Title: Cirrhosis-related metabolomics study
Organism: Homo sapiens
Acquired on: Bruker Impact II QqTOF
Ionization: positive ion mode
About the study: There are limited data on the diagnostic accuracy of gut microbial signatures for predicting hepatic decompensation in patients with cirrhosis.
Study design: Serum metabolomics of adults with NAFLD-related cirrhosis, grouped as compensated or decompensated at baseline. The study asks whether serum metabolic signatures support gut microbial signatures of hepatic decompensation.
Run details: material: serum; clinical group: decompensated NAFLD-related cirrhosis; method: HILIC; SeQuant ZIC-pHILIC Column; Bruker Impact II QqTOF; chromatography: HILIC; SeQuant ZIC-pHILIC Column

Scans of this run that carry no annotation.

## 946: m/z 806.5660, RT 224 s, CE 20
[
87.0438 (18%)
87.0804 (19%)
89.0593 (100%)
101.0595 (19%)
101.0952 (23%)
103.0749 (42%)
133.0853 (41%)
147.1005 (24%)
177.1111 (19%)
191.1265 (27%)
333.1418 (23%)
583.2574 (35%)
584.2545 (17%)
806.5655 (18%)
]

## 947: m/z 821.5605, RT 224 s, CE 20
[
87.0797 (23%)
89.0597 (75%)
101.0592 (17%)
101.0961 (18%)
103.0750 (44%)
115.1123 (15%)
133.0857 (56%)
147.1008 (35%)
177.1108 (19%)
191.1271 (18%)
205.1419 (16%)
333.1443 (32%)
583.2546 (100%)
584.2568 (33%)
]

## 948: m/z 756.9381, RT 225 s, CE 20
[
87.0800 (23%)
89.0596 (100%)
101.0962 (17%)
103.0757 (49%)
117.0898 (17%)
131.1056 (19%)
133.0848 (90%)
145.1205 (17%)
147.1013 (33%)
159.1375 (17%)
177.1116 (23%)
191.1266 (30%)
205.1406 (14%)
333.1448 (17%)
]

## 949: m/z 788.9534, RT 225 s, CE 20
[
87.0439 (14%)
87.0796 (14%)
89.0593 (100%)
101.0590 (16%)
101.0957 (21%)
103.0746 (33%)
117.0896 (18%)
133.0858 (52%)
147.1006 (34%)
177.1109 (17%)
191.1273 (25%)
205.1409 (14%)
333.1446 (46%)
583.2542 (21%)
]

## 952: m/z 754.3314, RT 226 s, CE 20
[
87.0435 (24%)
87.0802 (20%)
89.0595 (100%)
101.0594 (22%)
101.0965 (23%)
103.0759 (53%)
117.0901 (22%)
129.0905 (24%)
131.1061 (18%)
133.0853 (98%)
147.1010 (42%)
159.1368 (19%)
177.1125 (34%)
191.1268 (29%)
]

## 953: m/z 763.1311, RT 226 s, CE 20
[
87.0800 (25%)
89.0596 (100%)
101.0593 (19%)
101.0973 (15%)
103.0751 (38%)
117.0914 (16%)
133.0857 (53%)
145.1200 (20%)
147.1005 (37%)
177.1106 (17%)
191.1268 (24%)
205.1413 (19%)
333.1449 (64%)
583.2479 (14%)
]

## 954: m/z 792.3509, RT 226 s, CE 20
[
87.0430 (21%)
87.0796 (19%)
89.0594 (100%)
101.0600 (21%)
103.0761 (54%)
115.1112 (22%)
133.0852 (58%)
147.1010 (45%)
177.1110 (18%)
191.1271 (27%)
205.1441 (19%)
333.1439 (95%)
334.1476 (18%)
583.2578 (26%)
]

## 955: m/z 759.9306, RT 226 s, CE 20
[
87.0439 (17%)
87.0806 (18%)
89.0596 (100%)
101.0592 (18%)
101.0965 (20%)
103.0750 (60%)
115.1112 (24%)
133.0851 (77%)
145.1216 (19%)
147.1007 (45%)
159.1369 (18%)
177.1109 (37%)
191.1252 (24%)
583.2519 (19%)
]

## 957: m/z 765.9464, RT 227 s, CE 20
[
87.0441 (7%)
87.0801 (7%)
89.0598 (36%)
101.0592 (9%)
103.0755 (23%)
133.0853 (27%)
145.1223 (6%)
147.1011 (17%)
159.1360 (6%)
177.1108 (14%)
191.1275 (11%)
333.1443 (100%)
334.1476 (11%)
583.2541 (12%)
]

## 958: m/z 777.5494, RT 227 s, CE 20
[
87.0434 (28%)
87.0802 (26%)
89.0597 (100%)
101.0600 (24%)
101.0954 (24%)
103.0748 (70%)
133.0854 (72%)
147.1013 (52%)
159.1379 (25%)
177.1117 (37%)
191.1290 (28%)
333.1461 (52%)
583.2562 (47%)
777.5406 (29%)
]

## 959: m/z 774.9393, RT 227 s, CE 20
[
87.0437 (20%)
87.0805 (17%)
89.0593 (100%)
101.0592 (19%)
101.0959 (21%)
103.0752 (56%)
117.0906 (18%)
133.0857 (82%)
147.1009 (44%)
177.1100 (21%)
191.1269 (26%)
205.1413 (19%)
333.1424 (29%)
583.2540 (29%)
]

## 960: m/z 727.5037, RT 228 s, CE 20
[
87.0433 (14%)
87.0819 (12%)
89.0594 (100%)
101.0960 (12%)
103.0757 (41%)
129.0901 (10%)
133.0852 (62%)
147.1010 (42%)
159.1365 (16%)
177.1113 (20%)
191.1264 (15%)
205.1420 (15%)
333.1443 (19%)
727.5047 (11%)
]

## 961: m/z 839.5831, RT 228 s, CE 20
[
73.0645 (19%)
87.0801 (19%)
89.0595 (95%)
101.0591 (26%)
103.0756 (64%)
133.0848 (75%)
145.1236 (23%)
147.1007 (28%)
159.1379 (23%)
177.1098 (32%)
191.1250 (34%)
333.1413 (36%)
583.2540 (100%)
584.2609 (38%)
]

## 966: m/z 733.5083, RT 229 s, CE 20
[
73.0281 (13%)
85.0652 (13%)
87.0436 (16%)
87.0803 (13%)
89.0596 (100%)
101.0965 (13%)
103.0755 (50%)
133.0858 (62%)
145.1224 (20%)
147.1005 (37%)
177.1093 (25%)
191.1266 (31%)
205.1424 (14%)
733.5122 (15%)
]

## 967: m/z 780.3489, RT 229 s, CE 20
[
87.0436 (14%)
87.0806 (13%)
89.0592 (84%)
101.0598 (16%)
103.0753 (50%)
129.0892 (13%)
133.0849 (47%)
145.1218 (16%)
147.1010 (27%)
177.1122 (14%)
191.1263 (23%)
333.1442 (100%)
334.1464 (20%)
583.2539 (33%)
]

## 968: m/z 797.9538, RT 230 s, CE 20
[
87.0795 (23%)
89.0591 (100%)
103.0749 (48%)
115.1111 (19%)
131.1061 (20%)
133.0856 (66%)
145.1224 (22%)
147.1000 (59%)
161.1166 (24%)
177.1124 (26%)
191.1265 (38%)
333.1440 (47%)
583.2549 (45%)
584.2617 (20%)
]

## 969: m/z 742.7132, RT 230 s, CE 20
[
87.0797 (10%)
89.0593 (54%)
101.0597 (17%)
101.0962 (13%)
103.0755 (28%)
129.0888 (11%)
133.0854 (38%)
145.1212 (10%)
147.1005 (29%)
159.1371 (10%)
177.1116 (14%)
191.1268 (18%)
333.1448 (100%)
334.1475 (21%)
]

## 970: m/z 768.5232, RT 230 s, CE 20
[
87.0436 (7%)
89.0593 (29%)
101.0590 (6%)
101.0955 (6%)
103.0755 (21%)
133.0849 (26%)
145.1204 (6%)
147.1006 (13%)
159.1357 (6%)
177.1106 (10%)
191.1257 (10%)
333.1434 (100%)
334.1471 (21%)
583.2520 (14%)
]

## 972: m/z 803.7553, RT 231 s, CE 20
[
89.0592 (100%)
101.0589 (19%)
101.0961 (21%)
103.0750 (37%)
131.1054 (18%)
133.0852 (69%)
147.1011 (30%)
161.1185 (15%)
177.1122 (27%)
191.1272 (22%)
205.1429 (16%)
333.1446 (19%)
583.2552 (32%)
584.2581 (16%)
]

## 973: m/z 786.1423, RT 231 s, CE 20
[
87.0440 (20%)
87.0802 (25%)
89.0594 (100%)
101.0957 (21%)
103.0753 (58%)
133.0854 (80%)
147.1004 (41%)
177.1109 (27%)
184.0722 (19%)
191.1266 (29%)
205.1419 (18%)
333.1444 (59%)
334.1473 (28%)
583.2584 (31%)
]

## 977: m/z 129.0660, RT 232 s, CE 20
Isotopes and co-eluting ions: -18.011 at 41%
[
100.0747 (100%)
]

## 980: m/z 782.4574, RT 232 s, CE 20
[
87.0438 (8%)
87.0803 (12%)
89.0598 (42%)
101.0599 (9%)
101.0958 (10%)
103.0752 (25%)
133.0852 (36%)
145.1214 (10%)
147.1005 (20%)
177.1118 (9%)
191.1268 (13%)
333.1442 (100%)
334.1460 (19%)
583.2540 (8%)
]

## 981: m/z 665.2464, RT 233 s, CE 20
[
73.0279 (12%)
89.0594 (57%)
101.0965 (10%)
103.0748 (28%)
133.0853 (59%)
147.1011 (22%)
177.1102 (14%)
235.1532 (11%)
315.1360 (25%)
333.1453 (100%)
334.1466 (20%)
443.1459 (17%)
461.1541 (12%)
665.2454 (39%)
]

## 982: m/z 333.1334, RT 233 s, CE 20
[
96.0443 (47%)
101.0230 (35%)
136.0750 (68%)
138.0541 (47%)
148.0756 (44%)
162.0905 (50%)
174.0905 (95%)
190.0856 (78%)
191.0813 (34%)
215.1171 (53%)
216.1017 (55%)
231.1118 (62%)
291.1326 (35%)
315.1334 (100%)
]

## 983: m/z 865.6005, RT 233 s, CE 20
[
87.0803 (24%)
89.0595 (88%)
103.0754 (54%)
133.0853 (74%)
145.1215 (36%)
147.1006 (39%)
159.1374 (26%)
177.1097 (29%)
191.1271 (29%)
333.1426 (52%)
583.2569 (100%)
584.2580 (34%)
603.5349 (24%)
865.5967 (28%)
]

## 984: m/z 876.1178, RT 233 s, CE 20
[
89.0594 (100%)
101.0591 (32%)
101.0957 (35%)
103.0759 (69%)
131.1077 (40%)
133.0855 (82%)
147.1002 (51%)
161.1157 (40%)
177.1112 (43%)
333.1426 (36%)
583.2596 (70%)
599.5020 (32%)
601.5130 (48%)
603.5338 (89%)
]

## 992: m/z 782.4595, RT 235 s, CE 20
[
89.0593 (27%)
103.0752 (15%)
133.0852 (19%)
147.1011 (11%)
159.1375 (7%)
177.1101 (8%)
184.0710 (7%)
191.1272 (10%)
205.1426 (6%)
333.1439 (100%)
334.1476 (17%)
583.2517 (8%)
780.3502 (6%)
782.4573 (6%)
]

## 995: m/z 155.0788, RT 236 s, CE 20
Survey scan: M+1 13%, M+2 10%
[
67.0292 (17%)
70.0656 (18%)
82.0648 (39%)
100.0754 (43%)
109.0756 (100%)
128.0696 (72%)
]

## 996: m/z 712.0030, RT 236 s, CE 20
[
87.0799 (20%)
89.0595 (100%)
101.0591 (19%)
103.0750 (53%)
117.0902 (23%)
129.0901 (17%)
133.0854 (59%)
147.1007 (38%)
177.1103 (26%)
191.1271 (34%)
205.1425 (24%)
301.1171 (17%)
583.2548 (61%)
584.2578 (23%)
]

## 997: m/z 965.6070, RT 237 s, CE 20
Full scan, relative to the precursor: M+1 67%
[
89.0607 (9%)
432.3112 (12%)
450.3217 (10%)
462.2663 (17%)
480.2761 (38%)
481.2834 (10%)
498.2873 (84%)
499.2887 (24%)
500.2924 (9%)
516.2974 (77%)
517.3027 (31%)
583.2568 (29%)
584.2559 (11%)
965.6080 (100%)
]

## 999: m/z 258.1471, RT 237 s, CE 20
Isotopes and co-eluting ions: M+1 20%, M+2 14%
[
258.1483 (100%)
]

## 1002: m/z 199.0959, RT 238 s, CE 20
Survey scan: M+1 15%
[
70.0650 (16%)
100.0760 (100%)
135.0800 (16%)
]

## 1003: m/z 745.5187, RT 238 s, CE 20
[
87.0792 (15%)
89.0593 (74%)
101.0957 (15%)
103.0753 (36%)
133.0852 (58%)
145.1210 (15%)
147.1009 (26%)
177.1105 (16%)
191.1268 (16%)
205.1421 (14%)
301.1177 (14%)
333.1428 (100%)
334.1478 (27%)
745.5173 (15%)
]

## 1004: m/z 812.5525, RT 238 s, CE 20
[
87.0809 (29%)
89.0593 (100%)
103.0755 (62%)
129.0907 (23%)
133.0851 (79%)
147.1004 (46%)
159.1364 (21%)
177.1106 (47%)
191.1266 (37%)
205.1410 (21%)
301.1184 (22%)
333.1444 (41%)
583.2538 (90%)
584.2576 (43%)
]

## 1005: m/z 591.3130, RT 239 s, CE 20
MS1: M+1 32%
[
155.0112 (7%)
181.0706 (100%)
182.0753 (7%)
313.2733 (14%)
393.2426 (25%)
394.2431 (10%)
]

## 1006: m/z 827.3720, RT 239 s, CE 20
[
73.0279 (20%)
87.0811 (35%)
89.0593 (100%)
101.0970 (20%)
103.0752 (49%)
129.0901 (24%)
133.0852 (72%)
147.1012 (47%)
177.1120 (27%)
191.1264 (32%)
205.1437 (28%)
333.1456 (43%)
583.2568 (50%)
584.2577 (26%)
]

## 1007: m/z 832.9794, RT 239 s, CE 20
[
87.0437 (20%)
87.0805 (24%)
89.0599 (100%)
101.0950 (26%)
103.0749 (49%)
117.0903 (19%)
133.0859 (69%)
145.1223 (25%)
147.1016 (36%)
161.1155 (18%)
177.1107 (27%)
191.1270 (32%)
333.1437 (58%)
583.2539 (36%)
]

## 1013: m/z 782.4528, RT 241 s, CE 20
[
87.0803 (4%)
89.0595 (16%)
101.0956 (3%)
103.0752 (10%)
131.1062 (4%)
133.0851 (15%)
147.1004 (9%)
177.1116 (5%)
184.0728 (6%)
191.1269 (7%)
333.1437 (100%)
334.1479 (21%)
583.2563 (4%)
782.4633 (4%)
]

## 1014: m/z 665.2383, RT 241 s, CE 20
[
87.0808 (21%)
89.0594 (100%)
101.0597 (27%)
103.0753 (45%)
133.0858 (62%)
147.1015 (39%)
181.0699 (22%)
315.1324 (52%)
333.1439 (92%)
334.1443 (24%)
443.1463 (26%)
461.1574 (29%)
647.2380 (26%)
665.2441 (69%)
]

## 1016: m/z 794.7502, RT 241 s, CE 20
[
87.0801 (26%)
89.0593 (100%)
101.0957 (25%)
103.0748 (55%)
117.0902 (23%)
133.0852 (90%)
145.1225 (22%)
147.1002 (50%)
177.1098 (36%)
191.1266 (30%)
333.1433 (49%)
583.2543 (64%)
584.2563 (28%)
792.3500 (20%)
]

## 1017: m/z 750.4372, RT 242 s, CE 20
[
87.0434 (10%)
87.0801 (14%)
89.0594 (54%)
101.0597 (9%)
101.0961 (13%)
103.0751 (28%)
133.0853 (41%)
147.1007 (22%)
177.1117 (11%)
191.1270 (15%)
301.1172 (100%)
302.1214 (19%)
748.5251 (9%)
750.4295 (15%)
]

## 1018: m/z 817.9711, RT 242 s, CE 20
[
87.0801 (20%)
89.0598 (100%)
101.0965 (20%)
103.0754 (42%)
115.1120 (29%)
133.0857 (63%)
147.1022 (45%)
159.1378 (20%)
177.1106 (28%)
191.1266 (35%)
301.1174 (57%)
333.1443 (27%)
583.2565 (36%)
584.2604 (20%)
]

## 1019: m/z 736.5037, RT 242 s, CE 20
[
87.0439 (15%)
89.0593 (100%)
101.0595 (20%)
101.0963 (16%)
103.0752 (58%)
115.1115 (14%)
117.0906 (13%)
133.0856 (67%)
147.1000 (40%)
159.1356 (16%)
177.1105 (24%)
191.1266 (34%)
205.1420 (19%)
301.1192 (39%)
]

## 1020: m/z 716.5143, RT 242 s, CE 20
[
73.0642 (13%)
85.0651 (12%)
87.0430 (18%)
87.0806 (19%)
89.0596 (100%)
101.0957 (22%)
103.0751 (64%)
117.0897 (12%)
129.0904 (17%)
133.0852 (77%)
147.1008 (35%)
177.1105 (23%)
191.1271 (19%)
205.1420 (14%)
]

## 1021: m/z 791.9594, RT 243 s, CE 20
[
87.0443 (23%)
87.0807 (29%)
89.0595 (100%)
101.0594 (20%)
103.0756 (62%)
129.0899 (21%)
133.0855 (78%)
145.1225 (24%)
147.1007 (48%)
159.1379 (21%)
177.1115 (29%)
191.1263 (29%)
333.1444 (59%)
583.2552 (27%)
]

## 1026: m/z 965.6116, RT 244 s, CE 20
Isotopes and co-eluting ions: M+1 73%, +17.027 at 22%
[
89.0589 (9%)
432.3121 (9%)
450.3225 (11%)
462.2691 (18%)
480.2765 (36%)
481.2786 (8%)
498.2886 (65%)
499.2924 (21%)
500.3001 (6%)
516.2996 (81%)
517.3031 (29%)
518.2971 (7%)
583.2571 (11%)
965.6111 (100%)
]

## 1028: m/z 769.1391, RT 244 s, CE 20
[
73.0644 (9%)
87.0801 (11%)
89.0593 (65%)
101.0956 (11%)
103.0749 (37%)
133.0852 (43%)
145.1206 (11%)
147.1009 (22%)
161.1159 (11%)
177.1106 (17%)
191.1266 (18%)
333.1427 (100%)
334.1468 (23%)
583.2538 (22%)
]

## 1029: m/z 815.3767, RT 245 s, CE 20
[
87.0801 (37%)
89.0594 (100%)
103.0755 (56%)
115.1102 (19%)
117.0905 (21%)
133.0852 (72%)
145.1221 (22%)
147.1010 (34%)
177.1101 (25%)
191.1265 (38%)
301.1177 (54%)
333.1426 (20%)
583.2529 (61%)
584.2542 (24%)
]

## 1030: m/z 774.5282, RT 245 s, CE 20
[
87.0805 (21%)
89.0594 (100%)
101.0593 (24%)
101.0956 (19%)
103.0751 (46%)
115.1107 (16%)
133.0852 (78%)
145.1215 (19%)
147.1011 (45%)
177.1114 (25%)
191.1270 (36%)
205.1427 (21%)
333.1443 (18%)
774.5342 (21%)
]

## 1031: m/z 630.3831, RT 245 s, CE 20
[
89.0599 (15%)
103.0759 (10%)
133.0862 (14%)
181.0715 (100%)
182.0739 (10%)
301.1178 (13%)
333.1437 (16%)
414.3018 (45%)
415.3018 (15%)
432.3109 (35%)
450.3198 (28%)
451.3270 (13%)
]

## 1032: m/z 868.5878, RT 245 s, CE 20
[
87.0436 (25%)
89.0597 (100%)
101.0958 (35%)
103.0748 (63%)
131.1064 (38%)
133.0847 (82%)
145.1208 (25%)
147.1002 (47%)
159.1372 (26%)
177.1126 (43%)
191.1272 (36%)
583.2559 (81%)
584.2582 (31%)
865.5994 (25%)
]

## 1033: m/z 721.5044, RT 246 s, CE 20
[
87.0434 (15%)
87.0798 (17%)
89.0595 (100%)
101.0596 (15%)
101.0953 (20%)
103.0753 (57%)
133.0854 (75%)
147.1006 (40%)
177.1118 (27%)
191.1268 (28%)
205.1422 (13%)
333.1432 (19%)
719.5012 (18%)
721.5060 (18%)
]

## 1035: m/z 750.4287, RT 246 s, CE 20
[
89.0597 (29%)
101.0957 (6%)
103.0756 (16%)
133.0854 (26%)
147.1010 (11%)
177.1118 (7%)
191.1270 (7%)
205.1431 (7%)
301.1174 (100%)
302.1204 (17%)
303.1302 (6%)
748.1219 (6%)
748.5171 (7%)
750.4316 (14%)
]

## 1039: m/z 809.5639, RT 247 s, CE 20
[
87.0443 (23%)
87.0808 (26%)
89.0593 (100%)
101.0597 (23%)
103.0751 (69%)
133.0852 (57%)
147.1005 (40%)
177.1103 (23%)
191.1260 (24%)
583.2568 (71%)
584.2613 (35%)
806.5643 (23%)
807.5592 (26%)
809.5695 (24%)
]

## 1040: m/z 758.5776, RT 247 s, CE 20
[
87.0442 (12%)
87.0797 (14%)
89.0595 (68%)
101.0958 (14%)
103.0754 (35%)
133.0856 (57%)
145.1217 (11%)
147.1012 (31%)
159.1377 (11%)
177.1120 (13%)
184.0720 (72%)
191.1266 (20%)
205.1419 (11%)
758.5685 (100%)
]

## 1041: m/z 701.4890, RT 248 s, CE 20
[
85.0647 (14%)
87.0440 (13%)
89.0599 (100%)
101.0957 (19%)
103.0752 (53%)
117.0911 (14%)
133.0856 (63%)
145.1213 (17%)
147.1012 (32%)
159.1385 (14%)
161.1156 (11%)
177.1111 (21%)
191.1272 (34%)
205.1434 (13%)
]

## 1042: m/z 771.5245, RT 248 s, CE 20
[
73.0282 (25%)
87.0438 (22%)
87.0807 (28%)
89.0595 (100%)
103.0748 (47%)
133.0850 (79%)
147.1007 (45%)
159.1374 (21%)
177.1117 (37%)
191.1274 (38%)
333.1439 (63%)
334.1472 (20%)
583.2546 (20%)
771.5329 (23%)
]

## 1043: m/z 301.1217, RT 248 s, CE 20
[
255.1092 (100%)
]

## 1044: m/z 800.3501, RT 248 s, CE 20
[
87.0808 (14%)
89.0592 (100%)
101.0585 (20%)
101.0963 (19%)
103.0748 (40%)
133.0856 (66%)
145.1208 (17%)
147.1008 (36%)
159.1371 (21%)
177.1101 (23%)
191.1259 (24%)
205.1419 (13%)
583.2524 (18%)
798.5553 (15%)
]

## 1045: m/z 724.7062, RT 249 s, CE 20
[
87.0798 (17%)
89.0594 (100%)
101.0595 (19%)
101.0968 (20%)
103.0758 (48%)
115.1111 (14%)
117.0905 (14%)
133.0853 (71%)
147.1007 (37%)
177.1107 (25%)
191.1271 (30%)
205.1410 (14%)
333.1440 (20%)
722.5068 (14%)
]

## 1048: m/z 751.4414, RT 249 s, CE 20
[
87.0433 (5%)
87.0801 (4%)
89.0596 (22%)
101.0954 (4%)
103.0752 (12%)
131.1059 (4%)
133.0852 (21%)
147.1000 (12%)
177.1122 (6%)
191.1276 (8%)
301.1175 (100%)
302.1201 (18%)
303.1314 (6%)
751.4358 (6%)
]

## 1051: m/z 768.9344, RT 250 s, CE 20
[
85.0638 (15%)
87.0439 (14%)
87.0807 (25%)
89.0595 (100%)
103.0756 (56%)
115.1108 (21%)
133.0855 (74%)
147.1008 (37%)
177.1103 (27%)
191.1263 (26%)
301.1180 (22%)
333.1441 (88%)
334.1479 (19%)
583.2521 (15%)
]

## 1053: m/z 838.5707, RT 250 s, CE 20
[
87.0799 (16%)
89.0597 (52%)
103.0750 (31%)
115.1116 (15%)
117.0903 (16%)
131.1059 (15%)
133.0855 (45%)
145.1217 (14%)
147.1008 (20%)
177.1111 (18%)
191.1270 (16%)
258.1481 (100%)
259.1505 (18%)
583.2532 (25%)
]

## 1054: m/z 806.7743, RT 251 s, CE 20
[
87.0440 (25%)
87.0800 (36%)
89.0598 (100%)
101.0973 (26%)
103.0755 (80%)
115.1115 (25%)
133.0848 (86%)
145.1225 (30%)
147.1010 (47%)
177.1118 (37%)
184.0725 (32%)
191.1264 (36%)
583.2552 (51%)
584.2552 (24%)
]

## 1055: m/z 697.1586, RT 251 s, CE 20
[
73.0285 (20%)
73.0648 (14%)
87.0436 (21%)
87.0795 (14%)
89.0596 (100%)
101.0959 (16%)
103.0752 (69%)
117.0907 (17%)
131.1067 (17%)
133.0854 (60%)
147.1006 (34%)
177.1114 (24%)
191.1270 (28%)
462.2645 (13%)
]

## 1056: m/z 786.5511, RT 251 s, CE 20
[
87.0802 (20%)
89.0593 (100%)
103.0754 (74%)
115.1116 (21%)
133.0854 (70%)
145.1225 (19%)
147.1010 (39%)
161.1159 (19%)
177.1112 (32%)
184.0721 (73%)
191.1268 (29%)
333.1445 (56%)
334.1486 (36%)
784.5876 (53%)
]

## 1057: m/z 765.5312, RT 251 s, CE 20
[
87.0440 (17%)
87.0804 (18%)
89.0596 (100%)
101.0958 (19%)
103.0753 (50%)
115.1114 (17%)
133.0855 (77%)
147.1008 (34%)
177.1113 (30%)
191.1275 (38%)
301.1169 (18%)
315.1340 (26%)
319.1273 (17%)
333.1445 (60%)
]

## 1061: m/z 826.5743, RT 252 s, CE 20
[
87.0436 (17%)
87.0802 (35%)
89.0592 (100%)
101.0595 (17%)
103.0758 (38%)
117.0912 (20%)
133.0853 (89%)
145.1208 (21%)
147.1007 (44%)
177.1112 (31%)
191.1260 (27%)
583.2551 (29%)
824.1752 (17%)
826.5743 (18%)
]

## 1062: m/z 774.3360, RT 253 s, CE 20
[
87.0438 (23%)
87.0798 (22%)
89.0595 (100%)
101.0594 (19%)
101.0959 (21%)
103.0751 (64%)
117.0907 (27%)
129.0903 (19%)
133.0856 (80%)
145.1214 (20%)
147.1007 (54%)
177.1113 (28%)
191.1274 (33%)
771.7380 (16%)
]

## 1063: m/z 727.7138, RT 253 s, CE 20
[
87.0436 (12%)
87.0793 (12%)
89.0596 (100%)
101.0596 (14%)
103.0753 (54%)
117.0912 (12%)
129.0903 (12%)
133.0854 (68%)
147.1012 (30%)
159.1375 (15%)
177.1113 (27%)
191.1264 (30%)
205.1441 (13%)
235.1534 (12%)
]

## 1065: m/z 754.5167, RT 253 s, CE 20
[
87.0797 (19%)
89.0597 (100%)
101.0592 (19%)
101.0964 (16%)
103.0754 (55%)
133.0854 (59%)
147.1006 (33%)
177.1125 (20%)
184.0731 (49%)
191.1278 (21%)
205.1429 (16%)
301.1179 (65%)
302.1221 (41%)
303.1276 (22%)
]

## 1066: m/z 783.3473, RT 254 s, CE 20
[
87.0438 (6%)
89.0594 (26%)
103.0752 (15%)
133.0853 (22%)
145.1217 (5%)
147.1009 (13%)
159.1356 (5%)
177.1120 (6%)
184.0723 (23%)
191.1266 (9%)
249.1702 (5%)
333.1437 (100%)
334.1473 (18%)
780.5456 (7%)
]

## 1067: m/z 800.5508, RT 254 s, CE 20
[
87.0797 (20%)
89.0593 (100%)
101.0603 (20%)
101.0965 (17%)
103.0747 (56%)
115.1110 (16%)
117.0906 (22%)
133.0850 (63%)
147.1001 (35%)
159.1362 (19%)
177.1111 (29%)
191.1268 (36%)
798.5519 (20%)
800.5600 (15%)
]

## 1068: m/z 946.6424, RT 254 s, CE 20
[
89.0591 (100%)
432.3093 (53%)
450.3197 (95%)
462.2663 (66%)
480.2785 (70%)
482.2887 (62%)
498.2859 (83%)
516.2986 (60%)
]

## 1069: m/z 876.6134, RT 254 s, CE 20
[
87.0800 (29%)
89.0599 (100%)
101.0595 (45%)
103.0751 (49%)
115.1123 (26%)
131.1055 (24%)
133.0856 (84%)
145.1203 (29%)
147.1017 (40%)
177.1105 (28%)
191.1283 (34%)
450.3208 (27%)
603.5329 (36%)
876.6164 (33%)
]

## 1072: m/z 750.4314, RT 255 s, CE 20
[
89.0595 (13%)
101.0591 (3%)
101.0955 (3%)
103.0755 (8%)
133.0855 (11%)
147.1007 (6%)
177.1109 (5%)
191.1272 (6%)
299.1390 (3%)
301.1176 (100%)
302.1209 (18%)
303.1288 (4%)
748.5198 (4%)
750.4333 (13%)
]

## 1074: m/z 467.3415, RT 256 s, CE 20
[
76.0395 (4%)
158.0805 (4%)
161.1327 (3%)
201.1634 (4%)
321.2574 (3%)
339.2691 (13%)
340.2709 (3%)
414.2996 (100%)
415.3027 (28%)
416.3081 (5%)
432.3108 (46%)
433.3159 (13%)
450.3209 (26%)
451.3243 (7%)
]

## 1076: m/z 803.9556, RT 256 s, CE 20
[
87.0804 (28%)
89.0595 (100%)
101.0958 (23%)
103.0753 (60%)
115.1113 (21%)
117.0899 (22%)
133.0853 (57%)
145.1215 (22%)
147.1007 (47%)
159.1378 (18%)
177.1115 (27%)
184.0728 (27%)
191.1264 (24%)
583.2546 (23%)
]

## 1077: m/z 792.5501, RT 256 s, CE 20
[
85.0647 (18%)
87.0448 (16%)
87.0803 (24%)
89.0595 (97%)
101.0596 (24%)
101.0967 (20%)
103.0751 (63%)
131.1057 (18%)
133.0853 (100%)
145.1222 (21%)
147.1008 (63%)
177.1115 (25%)
191.1274 (31%)
792.5464 (20%)
]

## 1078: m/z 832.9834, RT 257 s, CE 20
[
87.0809 (21%)
89.0595 (100%)
101.0961 (26%)
103.0752 (63%)
115.1110 (22%)
117.0905 (26%)
129.0904 (20%)
133.0852 (80%)
145.1211 (26%)
147.1009 (53%)
159.1384 (24%)
177.1108 (32%)
191.1270 (29%)
832.9812 (23%)
]

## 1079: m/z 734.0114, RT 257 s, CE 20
[
87.0445 (22%)
87.0804 (22%)
89.0595 (100%)
101.0952 (25%)
103.0757 (51%)
115.1116 (18%)
117.0903 (18%)
133.0851 (78%)
145.1215 (19%)
147.1013 (35%)
177.1120 (32%)
184.0726 (21%)
191.1266 (28%)
301.1168 (73%)
]

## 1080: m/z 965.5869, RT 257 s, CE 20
[
89.0587 (8%)
133.0854 (6%)
432.3097 (7%)
450.3199 (9%)
462.2666 (25%)
463.2691 (7%)
480.2784 (30%)
481.2770 (9%)
498.2878 (77%)
499.2903 (26%)
500.2897 (7%)
516.2987 (100%)
517.3018 (25%)
518.3031 (9%)
]

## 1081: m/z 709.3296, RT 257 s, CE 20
[
87.0440 (13%)
87.0806 (14%)
89.0596 (100%)
101.0595 (18%)
101.0959 (16%)
103.0751 (54%)
129.0900 (14%)
133.0856 (69%)
145.1210 (13%)
147.1009 (40%)
177.1112 (20%)
191.1275 (27%)
258.1489 (30%)
301.1202 (47%)
]

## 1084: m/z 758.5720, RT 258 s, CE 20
[
87.0806 (8%)
89.0593 (45%)
101.0599 (8%)
101.0960 (8%)
103.0754 (23%)
115.1114 (9%)
133.0853 (38%)
147.1004 (17%)
159.1360 (8%)
177.1109 (10%)
184.0720 (84%)
191.1278 (9%)
756.5286 (7%)
758.5683 (100%)
]

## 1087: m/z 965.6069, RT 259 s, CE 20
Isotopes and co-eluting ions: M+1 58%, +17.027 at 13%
[
432.3094 (7%)
450.3212 (7%)
462.2668 (20%)
480.2765 (30%)
481.2788 (11%)
498.2875 (73%)
499.2901 (21%)
500.2923 (8%)
516.2995 (100%)
517.3012 (27%)
518.3010 (9%)
522.3533 (6%)
583.2512 (5%)
965.6111 (98%)
]

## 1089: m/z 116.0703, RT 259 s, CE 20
[
70.0654 (71%)
72.0804 (100%)
116.0700 (73%)
]

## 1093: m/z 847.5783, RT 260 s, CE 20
[
87.0799 (34%)
89.0594 (100%)
101.0598 (24%)
101.0961 (21%)
103.0755 (84%)
115.1106 (21%)
117.0908 (21%)
133.0851 (86%)
147.1010 (53%)
159.1363 (22%)
177.1114 (35%)
191.1275 (30%)
844.9943 (21%)
847.5887 (27%)
]

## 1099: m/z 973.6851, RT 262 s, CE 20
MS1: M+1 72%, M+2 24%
[
496.3405 (3%)
520.3395 (2%)
522.3549 (37%)
523.3585 (12%)
524.3707 (100%)
525.3731 (30%)
526.3761 (6%)
973.6768 (3%)
]

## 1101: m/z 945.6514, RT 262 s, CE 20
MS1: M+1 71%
[
496.3386 (100%)
497.3420 (28%)
498.3467 (4%)
945.6511 (2%)
]

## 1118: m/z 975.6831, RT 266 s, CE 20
[
480.3459 (5%)
496.3409 (19%)
497.3416 (5%)
522.3563 (13%)
523.3597 (13%)
524.3718 (100%)
525.3760 (36%)
526.3781 (6%)
975.6796 (56%)
]

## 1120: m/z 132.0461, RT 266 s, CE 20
[
86.0966 (100%)
]
